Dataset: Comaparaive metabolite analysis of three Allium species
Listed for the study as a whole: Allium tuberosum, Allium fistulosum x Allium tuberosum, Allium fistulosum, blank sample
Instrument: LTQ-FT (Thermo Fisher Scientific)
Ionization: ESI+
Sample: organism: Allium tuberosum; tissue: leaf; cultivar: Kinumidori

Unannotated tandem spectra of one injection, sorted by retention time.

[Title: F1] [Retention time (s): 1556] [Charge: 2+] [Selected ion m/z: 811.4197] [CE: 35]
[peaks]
665.874 8%;
666.554 8%;
680.097 54%;
681.042 9%;
722.619 15%;
727.682 5%;
736.586 100%;
737.495 21%;
788.075 22%;
793.463 10%;
801.726 6%;
1065.439 9%;
1066.571 4%;
1164.587 17%;
1165.598 10%;
1221.625 7%;
1222.661 4%

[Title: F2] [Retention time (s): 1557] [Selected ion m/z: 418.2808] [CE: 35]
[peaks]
144.099 28%;
187.106 6%;
205.122 4%;
246.110 8%;
270.163 31%;
288.166 100%

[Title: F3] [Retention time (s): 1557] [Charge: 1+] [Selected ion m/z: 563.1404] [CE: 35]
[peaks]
235.114 15%;
246.997 22%;
311.139 23%;
329.112 100%;
339.111 17%;
400.709 14%;
416.347 23%;
421.170 15%;
434.195 23%;
439.057 34%;
518.654 21%;
519.375 18%;
531.451 17%;
533.652 84%;
534.536 35%;
544.204 33%;
545.230 38%;
548.957 30%

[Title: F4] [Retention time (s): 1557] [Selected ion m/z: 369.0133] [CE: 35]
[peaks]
113.011 9%;
137.012 14%;
154.980 100%;
177.129 7%;
214.964 52%;
231.127 16%;
315.077 5%;
332.893 22%;
345.313 4%;
350.240 7%;
353.153 10%

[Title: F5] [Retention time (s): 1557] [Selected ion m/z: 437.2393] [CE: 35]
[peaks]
190.961 13%;
196.161 74%;
240.208 17%;
246.984 21%;
325.046 14%;
349.064 19%;
351.057 50%;
354.353 24%;
379.108 29%;
382.019 20%;
390.905 71%;
393.380 19%;
408.244 14%;
419.113 100%;
420.755 21%;
422.368 43%;
427.926 67%;
428.731 16%

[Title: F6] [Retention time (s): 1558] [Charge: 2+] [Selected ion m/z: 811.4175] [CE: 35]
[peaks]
666.089 12%;
679.870 27%;
680.566 27%;
722.630 14%;
727.652 4%;
736.574 100%;
737.513 18%;
787.852 9%;
788.609 12%;
793.135 8%;
794.000 5%;
801.529 4%;
802.148 4%;
1065.473 7%;
1066.531 5%;
1164.580 16%;
1165.609 9%;
1221.509 7%

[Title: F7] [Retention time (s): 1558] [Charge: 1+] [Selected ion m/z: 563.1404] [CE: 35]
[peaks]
315.015 25%;
329.064 97%;
353.128 37%;
395.286 22%;
401.283 28%;
416.336 31%;
420.972 20%;
434.215 100%;
438.970 33%;
475.534 20%;
518.101 31%;
519.114 30%;
533.528 46%;
534.563 33%;
542.540 23%;
544.573 22%;
545.297 35%;
549.134 37%

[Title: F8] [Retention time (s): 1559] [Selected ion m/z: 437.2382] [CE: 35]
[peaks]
192.920 14%;
202.989 14%;
207.081 21%;
224.070 25%;
245.060 17%;
283.306 16%;
319.028 19%;
345.375 15%;
351.150 37%;
377.139 17%;
390.934 16%;
391.935 25%;
393.033 66%;
398.298 27%;
418.263 14%;
419.149 100%;
419.955 18%;
421.960 23%

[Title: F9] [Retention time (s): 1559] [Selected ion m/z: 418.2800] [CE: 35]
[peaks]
144.094 31%;
187.141 5%;
246.200 8%;
270.190 30%;
288.129 100%

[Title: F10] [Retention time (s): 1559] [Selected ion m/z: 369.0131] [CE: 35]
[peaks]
112.935 6%;
137.049 13%;
145.170 4%;
153.065 4%;
154.996 100%;
177.053 31%;
197.131 4%;
215.035 47%;
322.985 4%;
327.366 15%;
351.056 10%;
353.005 16%

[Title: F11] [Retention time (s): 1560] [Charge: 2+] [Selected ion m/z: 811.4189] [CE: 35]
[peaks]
666.053 19%;
680.092 81%;
681.091 13%;
722.645 19%;
727.764 8%;
736.301 84%;
737.021 100%;
737.918 6%;
788.083 31%;
788.980 9%;
793.272 13%;
801.773 10%;
1065.563 12%;
1066.563 7%;
1164.550 26%;
1165.591 18%;
1221.623 12%;
1222.594 8%

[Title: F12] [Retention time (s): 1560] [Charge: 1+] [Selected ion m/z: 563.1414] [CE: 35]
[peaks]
247.053 24%;
311.099 19%;
329.164 100%;
352.902 24%;
395.096 13%;
401.284 19%;
416.371 17%;
420.965 23%;
434.257 16%;
439.059 36%;
519.253 20%;
531.579 19%;
533.489 48%;
534.346 37%;
544.258 29%;
545.129 40%;
548.981 19%;
553.345 19%

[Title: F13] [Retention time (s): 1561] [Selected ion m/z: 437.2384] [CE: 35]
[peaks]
177.012 43%;
195.082 82%;
240.847 47%;
319.267 51%;
333.365 64%;
355.798 83%;
371.046 68%;
377.254 55%;
389.369 48%;
390.863 64%;
393.209 83%;
394.885 51%;
400.291 41%;
404.088 47%;
405.012 92%;
409.368 80%;
418.402 45%;
419.396 100%

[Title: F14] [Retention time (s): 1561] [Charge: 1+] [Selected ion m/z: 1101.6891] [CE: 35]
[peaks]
339.145 6%;
485.303 24%;
486.242 16%;
607.273 11%;
608.267 5%;
647.279 25%;
648.292 16%;
665.297 100%;
666.318 60%;
891.365 5%;
892.448 9%;
893.326 5%;
971.574 5%;
989.586 5%;
1043.488 13%;
1044.513 22%;
1083.677 18%;
1084.679 32%

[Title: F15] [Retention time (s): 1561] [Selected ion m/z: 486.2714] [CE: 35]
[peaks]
306.164 15%;
350.101 100%

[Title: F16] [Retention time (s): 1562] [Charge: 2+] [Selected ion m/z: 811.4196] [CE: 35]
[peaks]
666.106 14%;
679.874 29%;
680.564 26%;
722.363 7%;
723.075 9%;
736.584 100%;
737.480 16%;
788.122 18%;
789.133 4%;
793.134 6%;
794.058 5%;
801.746 6%;
994.444 5%;
1065.481 8%;
1066.475 5%;
1164.573 15%;
1165.609 9%;
1221.531 6%

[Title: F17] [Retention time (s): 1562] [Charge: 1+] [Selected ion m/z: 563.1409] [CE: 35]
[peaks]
177.171 14%;
247.124 31%;
311.155 14%;
329.119 100%;
339.057 13%;
352.963 19%;
395.023 14%;
439.018 27%;
475.027 12%;
477.113 13%;
519.318 15%;
533.578 44%;
534.462 20%;
544.286 15%;
545.230 35%;
549.169 32%;
553.225 12%;
554.247 19%

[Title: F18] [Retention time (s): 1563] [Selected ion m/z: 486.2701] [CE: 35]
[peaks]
306.153 14%;
350.169 100%

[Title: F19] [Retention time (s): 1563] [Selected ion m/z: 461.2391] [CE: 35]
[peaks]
195.211 8%;
280.104 5%;
371.164 5%;
373.190 15%;
401.055 8%;
414.062 5%;
415.350 9%;
417.028 4%;
428.223 9%;
429.255 18%;
430.046 17%;
442.374 9%;
442.983 100%;
444.258 8%;
445.055 10%;
452.058 4%

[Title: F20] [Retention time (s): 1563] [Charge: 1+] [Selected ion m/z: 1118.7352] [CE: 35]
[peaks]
548.912 13%;
748.632 19%;
792.228 16%;
837.955 100%;
895.378 13%;
906.868 18%;
907.632 21%;
923.028 15%;
973.186 15%;
977.525 18%;
1013.186 38%;
1016.896 19%;
1018.353 23%;
1065.948 54%;
1096.284 45%;
1099.824 64%;
1101.494 65%;
1105.677 46%

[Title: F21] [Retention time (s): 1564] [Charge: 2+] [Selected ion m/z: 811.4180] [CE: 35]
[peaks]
666.092 14%;
679.828 25%;
680.521 31%;
722.596 13%;
727.755 7%;
736.601 100%;
737.484 22%;
788.082 20%;
789.004 5%;
793.649 9%;
801.759 6%;
994.407 4%;
1065.534 8%;
1066.555 5%;
1164.559 16%;
1165.582 11%;
1221.638 6%

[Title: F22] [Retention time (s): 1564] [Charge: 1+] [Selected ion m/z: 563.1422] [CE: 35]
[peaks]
247.308 23%;
329.041 100%;
395.007 27%;
421.027 16%;
438.913 34%;
475.062 22%;
506.064 27%;
518.399 16%;
519.192 44%;
527.000 14%;
533.619 45%;
534.365 42%;
535.019 30%;
543.497 15%;
544.324 24%;
545.228 60%;
546.296 14%;
549.172 28%

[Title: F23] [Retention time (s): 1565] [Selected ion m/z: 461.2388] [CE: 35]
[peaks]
195.186 11%;
196.124 18%;
371.127 5%;
373.144 12%;
394.785 5%;
401.077 10%;
413.961 7%;
417.172 6%;
425.368 7%;
428.124 8%;
429.190 11%;
429.902 8%;
433.001 5%;
442.942 100%;
444.743 12%

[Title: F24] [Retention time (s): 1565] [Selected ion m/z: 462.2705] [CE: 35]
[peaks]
270.139 5%;
288.217 18%;
418.241 100%

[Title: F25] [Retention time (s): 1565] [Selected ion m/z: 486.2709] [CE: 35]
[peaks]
306.218 15%;
350.114 100%

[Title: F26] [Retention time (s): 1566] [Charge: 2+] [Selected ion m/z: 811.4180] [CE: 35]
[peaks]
666.099 10%;
679.821 23%;
680.575 25%;
722.420 6%;
723.105 8%;
727.841 4%;
736.600 100%;
737.493 20%;
788.157 13%;
789.029 4%;
793.603 7%;
801.765 5%;
1065.520 6%;
1066.388 4%;
1164.523 17%;
1165.595 9%;
1221.542 7%

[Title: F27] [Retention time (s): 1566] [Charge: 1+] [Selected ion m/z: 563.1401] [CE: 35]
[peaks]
311.244 28%;
329.073 100%;
353.149 23%;
371.108 32%;
439.043 34%;
474.786 23%;
476.003 20%;
506.018 30%;
518.380 20%;
519.188 32%;
526.368 22%;
531.176 21%;
533.358 43%;
534.231 71%;
542.723 27%;
543.976 22%;
544.973 55%;
549.186 40%

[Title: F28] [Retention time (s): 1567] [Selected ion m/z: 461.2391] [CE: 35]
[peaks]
195.159 21%;
196.188 18%;
251.265 5%;
299.226 5%;
337.253 4%;
373.189 8%;
401.257 8%;
414.008 6%;
417.092 6%;
428.068 4%;
429.251 9%;
430.076 14%;
431.308 7%;
432.997 6%;
443.071 100%;
444.943 13%;
446.121 7%;
451.693 4%

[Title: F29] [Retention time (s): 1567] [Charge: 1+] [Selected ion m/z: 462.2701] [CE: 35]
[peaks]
270.130 5%;
288.206 17%;
332.155 5%;
418.267 100%

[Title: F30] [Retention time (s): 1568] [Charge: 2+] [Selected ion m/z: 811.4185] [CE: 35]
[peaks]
665.804 11%;
666.571 10%;
680.109 78%;
681.035 12%;
722.612 18%;
736.330 81%;
737.036 100%;
788.040 21%;
788.924 8%;
793.207 8%;
794.039 7%;
801.745 11%;
994.417 6%;
1065.481 10%;
1164.545 27%;
1165.571 13%;
1221.588 10%;
1222.646 6%

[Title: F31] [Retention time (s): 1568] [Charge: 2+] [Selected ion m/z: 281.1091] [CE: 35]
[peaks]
248.958 6%;
265.044 100%;
266.020 9%

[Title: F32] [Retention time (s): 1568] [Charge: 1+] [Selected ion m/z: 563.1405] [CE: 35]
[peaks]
311.225 17%;
329.140 87%;
371.199 18%;
400.987 19%;
421.124 18%;
450.204 18%;
475.164 21%;
475.947 32%;
497.982 22%;
506.253 21%;
519.239 28%;
533.651 100%;
534.444 43%;
540.814 16%;
544.563 34%;
545.287 27%;
548.979 26%;
553.469 15%

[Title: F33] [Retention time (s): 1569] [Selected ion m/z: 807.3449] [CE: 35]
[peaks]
492.208 22%;
613.200 32%;
645.144 100%;
775.154 20%

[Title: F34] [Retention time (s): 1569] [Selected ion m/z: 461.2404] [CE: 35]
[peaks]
195.126 15%;
196.133 6%;
299.219 10%;
401.181 6%;
417.134 9%;
425.083 6%;
428.073 10%;
429.109 7%;
430.019 15%;
433.126 4%;
442.943 100%;
444.929 19%;
446.175 13%;
451.660 4%

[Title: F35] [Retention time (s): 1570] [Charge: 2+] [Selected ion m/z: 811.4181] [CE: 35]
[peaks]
665.796 8%;
666.594 7%;
680.095 50%;
680.985 9%;
722.432 5%;
723.033 8%;
727.693 5%;
736.591 100%;
737.476 19%;
788.160 20%;
789.115 5%;
793.242 8%;
801.675 7%;
1065.496 7%;
1164.571 15%;
1165.593 11%;
1221.548 6%;
1222.565 5%

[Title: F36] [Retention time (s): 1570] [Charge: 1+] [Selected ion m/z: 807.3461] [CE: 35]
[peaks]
492.145 23%;
613.157 25%;
645.058 100%;
775.122 19%

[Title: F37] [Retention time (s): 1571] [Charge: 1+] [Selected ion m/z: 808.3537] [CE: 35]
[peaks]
492.093 16%;
493.248 21%;
613.088 10%;
614.149 28%;
645.167 29%;
646.145 100%;
764.213 4%;
775.037 5%;
776.094 24%;
780.343 6%

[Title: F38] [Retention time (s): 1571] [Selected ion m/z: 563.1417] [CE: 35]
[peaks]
246.980 31%;
311.214 15%;
329.113 100%;
353.138 20%;
400.947 53%;
421.181 23%;
441.159 16%;
475.421 19%;
502.239 15%;
519.302 27%;
533.631 65%;
534.463 44%;
535.250 15%;
542.136 27%;
544.165 20%;
545.105 58%;
549.253 50%;
553.434 33%

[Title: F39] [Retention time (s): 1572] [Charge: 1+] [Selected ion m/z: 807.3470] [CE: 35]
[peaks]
492.192 26%;
613.201 24%;
645.060 100%;
775.082 18%

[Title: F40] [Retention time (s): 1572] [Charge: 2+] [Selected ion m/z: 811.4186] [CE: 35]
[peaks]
665.794 6%;
666.573 7%;
680.079 46%;
680.991 8%;
722.600 11%;
736.583 100%;
737.484 21%;
788.160 15%;
789.159 4%;
793.150 7%;
794.109 4%;
801.672 4%;
1065.465 6%;
1164.520 14%;
1165.550 10%;
1221.560 5%;
1222.586 5%

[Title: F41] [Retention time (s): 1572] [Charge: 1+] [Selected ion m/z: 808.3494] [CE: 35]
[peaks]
492.201 20%;
493.153 20%;
613.135 23%;
614.219 27%;
645.140 85%;
646.115 100%;
775.183 21%;
776.259 21%;
780.494 5%

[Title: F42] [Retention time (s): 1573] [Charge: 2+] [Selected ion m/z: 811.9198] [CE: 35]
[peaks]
666.237 11%;
667.078 5%;
680.239 43%;
680.962 17%;
722.857 11%;
723.553 5%;
728.170 7%;
736.461 19%;
737.068 100%;
738.028 9%;
788.550 22%;
794.032 6%;
802.310 9%;
1066.523 8%;
1164.507 7%;
1165.566 17%;
1166.563 7%;
1222.547 6%

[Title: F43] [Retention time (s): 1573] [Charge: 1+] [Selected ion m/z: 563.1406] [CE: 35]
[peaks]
177.153 24%;
235.035 16%;
247.119 26%;
311.150 18%;
329.101 100%;
353.092 19%;
421.088 15%;
439.029 17%;
442.013 21%;
474.941 17%;
503.232 34%;
518.495 19%;
526.534 15%;
533.486 52%;
534.366 34%;
544.297 46%;
545.247 50%;
549.112 62%

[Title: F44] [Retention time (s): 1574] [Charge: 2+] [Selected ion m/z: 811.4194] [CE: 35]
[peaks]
665.891 11%;
666.530 12%;
680.091 88%;
681.066 13%;
722.704 21%;
727.774 8%;
736.316 93%;
737.023 100%;
737.872 7%;
787.844 14%;
788.662 23%;
793.240 11%;
802.110 11%;
1065.568 14%;
1164.591 24%;
1165.605 14%;
1221.586 12%;
1222.610 10%

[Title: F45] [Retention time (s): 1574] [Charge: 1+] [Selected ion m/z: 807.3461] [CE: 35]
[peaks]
492.159 24%;
613.097 30%;
645.102 100%;
775.135 25%

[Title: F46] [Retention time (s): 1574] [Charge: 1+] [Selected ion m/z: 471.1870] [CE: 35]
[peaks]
222.905 30%;
249.111 15%;
309.119 40%;
326.996 20%;
339.177 18%;
374.842 14%;
397.962 15%;
412.054 15%;
426.320 14%;
427.035 33%;
433.160 21%;
434.998 26%;
444.430 35%;
453.097 100%;
454.255 24%;
455.045 60%;
455.959 17%;
462.495 61%

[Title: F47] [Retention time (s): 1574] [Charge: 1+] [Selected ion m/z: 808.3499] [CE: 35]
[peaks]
492.206 19%;
493.224 15%;
613.153 16%;
614.180 37%;
645.172 93%;
646.143 100%;
685.454 4%;
775.360 18%;
776.263 30%;
790.053 8%

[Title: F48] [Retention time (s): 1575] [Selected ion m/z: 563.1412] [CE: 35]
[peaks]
311.178 14%;
329.125 100%;
353.175 28%;
371.088 16%;
401.145 27%;
420.963 12%;
438.826 16%;
471.453 13%;
475.848 14%;
489.211 13%;
499.724 13%;
519.113 14%;
533.373 29%;
534.405 29%;
543.742 18%;
544.363 19%;
545.107 40%;
549.137 30%

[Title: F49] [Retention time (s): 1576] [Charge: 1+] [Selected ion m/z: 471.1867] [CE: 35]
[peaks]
223.166 14%;
265.069 11%;
308.672 15%;
357.308 12%;
383.129 12%;
385.396 19%;
393.169 11%;
410.892 11%;
425.956 16%;
427.164 29%;
435.048 23%;
439.300 12%;
442.332 15%;
443.227 17%;
453.151 100%;
455.141 69%;
455.906 33%;
461.721 57%

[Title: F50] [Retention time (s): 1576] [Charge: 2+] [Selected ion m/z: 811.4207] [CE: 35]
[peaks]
666.021 18%;
680.098 73%;
681.016 14%;
722.658 18%;
736.362 100%;
737.026 91%;
737.947 6%;
788.081 28%;
788.852 8%;
793.611 9%;
802.114 10%;
994.546 6%;
1065.495 11%;
1066.465 8%;
1164.558 25%;
1165.581 16%;
1221.630 10%;
1222.694 8%

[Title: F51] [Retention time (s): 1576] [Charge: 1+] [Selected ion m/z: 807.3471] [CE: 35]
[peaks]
492.258 27%;
613.111 27%;
645.165 100%;
775.223 27%

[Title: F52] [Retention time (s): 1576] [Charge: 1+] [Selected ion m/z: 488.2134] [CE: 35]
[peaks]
144.885 16%;
162.995 46%;
231.120 26%;
247.126 15%;
255.193 14%;
270.819 17%;
273.164 30%;
288.861 94%;
291.088 13%;
306.923 95%;
351.173 12%;
399.030 29%;
416.915 51%;
435.006 56%;
452.266 12%;
452.956 100%;
470.011 14%;
470.851 11%

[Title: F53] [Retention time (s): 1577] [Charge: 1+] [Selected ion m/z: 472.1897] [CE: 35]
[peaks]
297.760 9%;
351.046 15%;
364.252 11%;
372.196 8%;
385.032 100%;
389.664 7%;
394.184 9%;
426.264 11%;
428.162 18%;
430.185 11%;
431.122 17%;
453.692 19%;
454.323 24%;
455.132 19%;
456.287 15%;
457.137 35%;
462.386 62%;
463.016 27%

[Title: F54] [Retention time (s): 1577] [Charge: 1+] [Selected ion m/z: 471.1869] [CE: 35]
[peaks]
259.057 10%;
309.156 19%;
325.316 14%;
333.106 11%;
343.895 13%;
347.097 16%;
380.235 14%;
384.246 11%;
389.078 11%;
389.890 13%;
393.962 11%;
397.259 11%;
407.450 14%;
427.131 18%;
453.180 100%;
455.121 37%;
457.193 10%;
462.255 71%

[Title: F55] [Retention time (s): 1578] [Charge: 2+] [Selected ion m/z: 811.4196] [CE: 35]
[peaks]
666.133 22%;
680.100 74%;
680.986 17%;
722.677 22%;
736.264 76%;
737.025 100%;
738.002 8%;
788.119 24%;
788.960 9%;
793.144 12%;
794.053 8%;
801.755 10%;
1065.469 10%;
1066.546 8%;
1164.583 25%;
1165.582 19%;
1221.647 9%;
1222.605 9%

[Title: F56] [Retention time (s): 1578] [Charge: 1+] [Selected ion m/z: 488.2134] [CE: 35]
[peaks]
144.890 15%;
162.961 38%;
231.166 23%;
247.142 11%;
255.226 9%;
270.980 18%;
273.150 22%;
288.959 84%;
291.031 12%;
306.872 100%;
351.197 7%;
399.065 23%;
416.879 48%;
434.971 41%;
452.358 15%;
452.967 81%;
469.847 11%;
470.760 15%

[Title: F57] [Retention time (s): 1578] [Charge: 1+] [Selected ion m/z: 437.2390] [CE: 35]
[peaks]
248.109 35%;
275.216 59%;
300.908 24%;
305.026 30%;
333.318 26%;
335.370 64%;
349.286 46%;
351.140 28%;
378.059 32%;
390.954 62%;
392.813 70%;
404.377 27%;
409.176 37%;
410.284 34%;
414.388 28%;
419.080 100%;
421.213 52%;
423.002 65%

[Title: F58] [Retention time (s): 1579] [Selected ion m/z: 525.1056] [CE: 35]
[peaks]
303.101 5%;
320.907 4%;
422.869 100%

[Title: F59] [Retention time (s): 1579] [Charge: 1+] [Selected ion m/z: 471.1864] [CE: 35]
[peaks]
306.898 24%;
309.169 33%;
370.390 19%;
385.258 22%;
415.128 17%;
424.425 27%;
426.677 34%;
427.371 71%;
434.294 19%;
435.055 21%;
439.250 16%;
444.253 28%;
448.349 16%;
453.027 77%;
454.944 100%;
455.908 26%;
457.062 24%;
462.068 63%

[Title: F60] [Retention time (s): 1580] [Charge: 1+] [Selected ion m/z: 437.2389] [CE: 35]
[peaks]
173.092 13%;
195.949 17%;
275.095 22%;
287.112 23%;
298.349 14%;
337.201 16%;
350.872 20%;
356.216 14%;
390.327 13%;
390.989 27%;
393.278 15%;
394.103 22%;
395.024 14%;
395.887 18%;
399.157 19%;
404.864 18%;
419.127 100%;
428.297 20%

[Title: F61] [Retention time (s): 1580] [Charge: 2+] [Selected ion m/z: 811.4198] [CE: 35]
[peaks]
666.047 11%;
679.875 26%;
680.517 25%;
722.369 7%;
723.076 8%;
727.712 5%;
736.605 100%;
737.535 14%;
787.863 11%;
788.624 11%;
793.120 6%;
794.119 6%;
802.039 5%;
1065.444 7%;
1164.547 17%;
1165.529 9%;
1221.494 6%;
1222.547 5%

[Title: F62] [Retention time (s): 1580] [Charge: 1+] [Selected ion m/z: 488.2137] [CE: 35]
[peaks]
144.962 18%;
163.069 38%;
231.076 22%;
247.020 14%;
255.190 14%;
271.075 15%;
273.192 22%;
288.945 78%;
291.069 13%;
306.899 100%;
351.026 9%;
399.113 17%;
417.175 32%;
434.907 43%;
452.122 16%;
452.986 88%;
470.145 8%;
470.812 14%

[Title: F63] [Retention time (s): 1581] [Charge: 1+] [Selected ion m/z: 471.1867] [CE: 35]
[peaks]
191.245 12%;
223.211 17%;
249.064 14%;
367.089 13%;
380.453 23%;
385.186 38%;
397.291 15%;
399.295 12%;
407.251 12%;
419.055 13%;
424.982 27%;
427.195 97%;
429.397 23%;
443.140 11%;
452.408 14%;
453.125 66%;
455.042 65%;
462.409 100%

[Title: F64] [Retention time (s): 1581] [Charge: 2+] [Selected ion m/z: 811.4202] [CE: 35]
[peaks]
665.792 12%;
666.493 9%;
680.089 71%;
681.030 18%;
722.645 18%;
728.192 9%;
736.332 92%;
736.993 100%;
737.899 7%;
788.075 30%;
789.012 9%;
793.216 12%;
1065.462 12%;
1066.498 9%;
1164.556 23%;
1165.587 17%;
1221.568 10%;
1222.701 7%

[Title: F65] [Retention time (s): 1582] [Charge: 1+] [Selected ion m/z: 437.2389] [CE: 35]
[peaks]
324.341 10%;
334.925 11%;
342.140 19%;
349.340 11%;
350.995 51%;
354.319 11%;
358.879 13%;
361.233 10%;
391.198 34%;
392.086 9%;
393.202 75%;
410.172 14%;
414.007 13%;
418.214 13%;
419.024 100%;
422.191 22%;
423.169 20%;
428.074 20%

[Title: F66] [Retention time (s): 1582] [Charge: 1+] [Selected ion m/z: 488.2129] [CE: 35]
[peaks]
144.982 17%;
163.039 45%;
231.012 21%;
247.111 14%;
253.047 9%;
255.158 12%;
270.952 18%;
273.233 27%;
289.077 62%;
306.972 93%;
351.260 9%;
399.098 16%;
416.915 53%;
434.950 44%;
444.262 11%;
452.853 100%;
470.190 25%;
470.964 15%

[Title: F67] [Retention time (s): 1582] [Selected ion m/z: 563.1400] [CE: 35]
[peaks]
247.135 36%;
311.135 15%;
329.122 100%;
353.213 18%;
395.284 18%;
400.855 16%;
421.040 16%;
439.172 19%;
475.847 14%;
501.836 20%;
502.992 25%;
519.153 26%;
533.225 29%;
534.127 58%;
544.164 37%;
545.083 54%;
549.301 14%;
554.262 15%

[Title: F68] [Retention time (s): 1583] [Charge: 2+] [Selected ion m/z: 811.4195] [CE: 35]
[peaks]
666.075 21%;
679.832 56%;
680.484 47%;
722.630 22%;
727.839 11%;
736.284 100%;
737.036 88%;
787.848 12%;
788.573 26%;
793.143 12%;
794.030 8%;
801.694 9%;
994.482 8%;
1065.506 11%;
1164.549 26%;
1165.571 22%;
1221.622 11%;
1222.566 8%

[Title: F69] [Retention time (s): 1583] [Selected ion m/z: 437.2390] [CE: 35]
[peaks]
159.096 19%;
195.077 15%;
227.158 20%;
327.154 15%;
351.158 91%;
364.324 18%;
368.696 21%;
391.014 50%;
393.081 100%;
394.062 20%;
397.748 23%;
405.297 38%;
410.016 42%;
411.295 23%;
413.491 26%;
418.403 41%;
419.269 60%;
421.277 22%

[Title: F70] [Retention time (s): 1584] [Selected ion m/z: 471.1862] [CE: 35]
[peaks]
223.054 26%;
247.186 16%;
266.222 14%;
309.117 23%;
355.338 12%;
361.363 14%;
367.851 14%;
373.184 14%;
385.074 16%;
406.878 26%;
409.072 25%;
427.113 86%;
428.225 13%;
452.696 28%;
453.303 100%;
455.072 88%;
455.963 15%;
462.155 79%

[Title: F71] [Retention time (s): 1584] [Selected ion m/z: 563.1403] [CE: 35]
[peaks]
247.094 23%;
311.127 17%;
329.165 100%;
395.294 17%;
400.416 15%;
420.974 13%;
438.990 44%;
465.709 19%;
475.257 24%;
518.173 12%;
519.045 19%;
526.771 20%;
533.522 72%;
534.565 32%;
544.369 21%;
545.081 46%;
549.177 48%;
553.734 16%

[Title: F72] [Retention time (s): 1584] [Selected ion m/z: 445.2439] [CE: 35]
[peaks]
144.080 18%;
186.906 14%;
204.991 6%;
215.105 4%;
246.132 17%;
270.223 20%;
288.112 100%;
289.104 7%;
306.202 65%;
307.263 5%;
340.940 7%;
399.384 5%;
426.461 8%;
427.150 8%;
429.181 19%

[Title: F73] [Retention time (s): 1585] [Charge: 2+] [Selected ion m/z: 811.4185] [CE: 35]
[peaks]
665.810 7%;
666.571 9%;
680.083 44%;
681.092 9%;
722.612 13%;
736.597 100%;
737.481 22%;
788.158 20%;
789.003 5%;
793.608 6%;
801.708 6%;
1065.516 6%;
1066.554 4%;
1164.549 17%;
1165.589 9%;
1221.576 6%;
1222.564 5%

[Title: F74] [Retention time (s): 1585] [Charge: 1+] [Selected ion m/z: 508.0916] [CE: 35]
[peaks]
177.194 51%;
223.033 19%;
237.156 28%;
259.253 19%;
282.961 31%;
290.143 22%;
422.189 17%;
445.191 18%;
463.260 24%;
470.981 29%;
472.364 18%;
475.171 15%;
475.990 83%;
484.391 18%;
489.156 78%;
490.074 100%;
492.003 37%;
498.402 46%
